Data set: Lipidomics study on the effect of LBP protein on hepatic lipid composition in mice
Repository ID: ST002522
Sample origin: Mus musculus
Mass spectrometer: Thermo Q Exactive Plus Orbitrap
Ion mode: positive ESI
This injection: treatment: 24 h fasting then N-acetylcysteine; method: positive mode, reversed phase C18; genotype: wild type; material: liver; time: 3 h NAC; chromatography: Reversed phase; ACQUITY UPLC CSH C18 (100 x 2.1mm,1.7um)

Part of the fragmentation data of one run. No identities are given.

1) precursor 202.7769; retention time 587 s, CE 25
#m/z	相対強度
91.0558	80
113.9527	88
140.1084	88
144.9097	100

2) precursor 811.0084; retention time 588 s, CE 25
#m/z	相対強度
86.0968	4
124.9998	2
184.0729	100

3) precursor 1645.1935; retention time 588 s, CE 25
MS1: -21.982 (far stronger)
#m/z	相対強度
86.0968	4
124.9997	2
184.0730	100
185.0763	6
810.5996	6
811.6022	6
834.5987	6
835.6030	7
1645.1954	3

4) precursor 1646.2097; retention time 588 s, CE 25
#m/z	相対強度
86.0969	4
124.9997	2
184.0729	100
185.0761	6
810.5997	6
811.6028	6
836.6150	6
837.6184	6

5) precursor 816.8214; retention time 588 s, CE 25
#m/z	相対強度
86.0969	8
87.1000	3
92.0165	3
120.9662	13
143.8647	3
145.9976	3
164.0077	14
184.0730	100
185.0763	55
186.0773	83
187.0811	30
188.0821	13
189.0850	4
301.1992	5
301.2372	9
322.7618	3
631.5491	4
653.5331	10
673.5177	6
674.5101	7
675.3984	4
675.5222	50
773.4971	19

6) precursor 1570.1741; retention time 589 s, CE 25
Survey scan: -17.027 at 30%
#m/z	相対強度
86.0968	4
184.0728	100
760.5836	11
810.5993	11
1570.1777	5

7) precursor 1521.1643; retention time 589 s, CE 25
#m/z	相対強度
86.0968	3
184.0729	100
185.0763	7
760.5839	13
761.5873	13
1521.1658	7

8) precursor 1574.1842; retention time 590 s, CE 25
#m/z	相対強度
86.0968	4
124.9998	2
184.0730	100
185.0764	17
186.0773	8
761.5883	3
762.5906	4
763.5947	3
782.5679	3
810.5991	2
811.6039	3
812.6060	4
813.6098	3
1574.1909	6

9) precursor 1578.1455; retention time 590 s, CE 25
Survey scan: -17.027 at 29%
#m/z	相対強度
86.0968	3
184.0728	100
786.5989	22
810.5991	2

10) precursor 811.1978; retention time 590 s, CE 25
#m/z	相対強度
86.0968	5
124.9997	2
184.0730	100
185.0764	9

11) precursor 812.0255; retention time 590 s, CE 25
#m/z	相対強度
86.0968	5
124.9998	3
184.0730	100
185.0764	12

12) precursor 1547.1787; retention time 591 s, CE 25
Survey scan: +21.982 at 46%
#m/z	相対強度
86.0968	4
184.0730	100
185.0763	7
760.5840	6
761.5873	6
786.5997	6
787.6027	6
1547.1799	6

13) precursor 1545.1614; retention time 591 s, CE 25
#m/z	相対強度
86.0968	4
184.0729	100
185.0764	7
651.5328	2
652.5359	2
734.5680	6
735.5723	5
810.5986	5
811.6025	6
1545.1647	5

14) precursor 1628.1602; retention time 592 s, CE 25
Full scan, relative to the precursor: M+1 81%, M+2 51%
#m/z	相対強度
86.0968	4
184.0729	100
651.5331	3
810.5985	4
836.6142	17

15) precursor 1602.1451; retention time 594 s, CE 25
#m/z	相対強度
86.0968	3
184.0730	100
185.0763	6
810.5995	11
811.6025	11

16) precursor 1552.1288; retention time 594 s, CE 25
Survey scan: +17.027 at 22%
#m/z	相対強度
86.0968	3
184.0728	100
185.0761	6
760.5833	15
761.5867	14

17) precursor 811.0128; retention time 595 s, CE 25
#m/z	相対強度
86.0968	4
184.0729	100

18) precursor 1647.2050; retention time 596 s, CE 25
#m/z	相対強度
86.0968	4
184.0730	100
185.0764	7
810.5990	5
811.6019	5
836.6124	6
837.6182	5
1647.2080	4

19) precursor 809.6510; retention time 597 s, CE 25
#m/z	相対強度
86.0969	10
124.9997	2
146.9814	15
184.0729	100
185.0766	2
604.5363	4
625.5165	4
626.5184	17
750.5107	11

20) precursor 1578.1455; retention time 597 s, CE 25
#m/z	相対強度
86.0968	3
184.0728	100
185.0759	6
786.5992	12
787.6021	12

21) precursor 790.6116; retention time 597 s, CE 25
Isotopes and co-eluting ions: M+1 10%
#m/z	相対強度
86.0968	6
124.9998	2
184.0730	100
185.0765	43
186.0773	44
187.0807	9
605.5493	3
790.6118	9

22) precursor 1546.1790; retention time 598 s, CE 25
#m/z	相対強度
86.0968	4
184.0730	100
185.0762	7
760.5838	6
761.5876	6
786.5997	6
787.6027	6

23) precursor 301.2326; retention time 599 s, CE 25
#m/z	相対強度
85.7980	18
88.6052	17
96.4944	17
97.3186	17
110.9470	20
301.2337	100

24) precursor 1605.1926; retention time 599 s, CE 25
#m/z	相対強度
86.0968	5
184.0730	100
185.0765	7
786.5998	6
787.6025	6
812.6077	2
818.6038	5
819.6077	5
1605.1970	3

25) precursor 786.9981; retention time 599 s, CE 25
#m/z	相対強度
86.0968	4
124.9997	2
184.0729	100

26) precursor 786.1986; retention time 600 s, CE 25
#m/z	相対強度
86.0968	5
124.9997	2
184.0729	100

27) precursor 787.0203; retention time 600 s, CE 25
#m/z	相対強度
86.0968	5
124.9996	3
184.0728	100

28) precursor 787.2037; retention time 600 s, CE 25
#m/z	相対強度
86.0968	7
124.9997	4
184.0730	100
185.0762	2

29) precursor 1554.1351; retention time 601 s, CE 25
#m/z	相対強度
86.0968	3
184.0730	100
786.5992	23

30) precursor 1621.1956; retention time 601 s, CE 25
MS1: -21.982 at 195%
#m/z	相対強度
86.0968	4
184.0729	100
185.0763	6
786.5995	5
787.6033	4
810.5994	3
811.6019	3
834.5992	5
835.6027	5
1621.1947	4
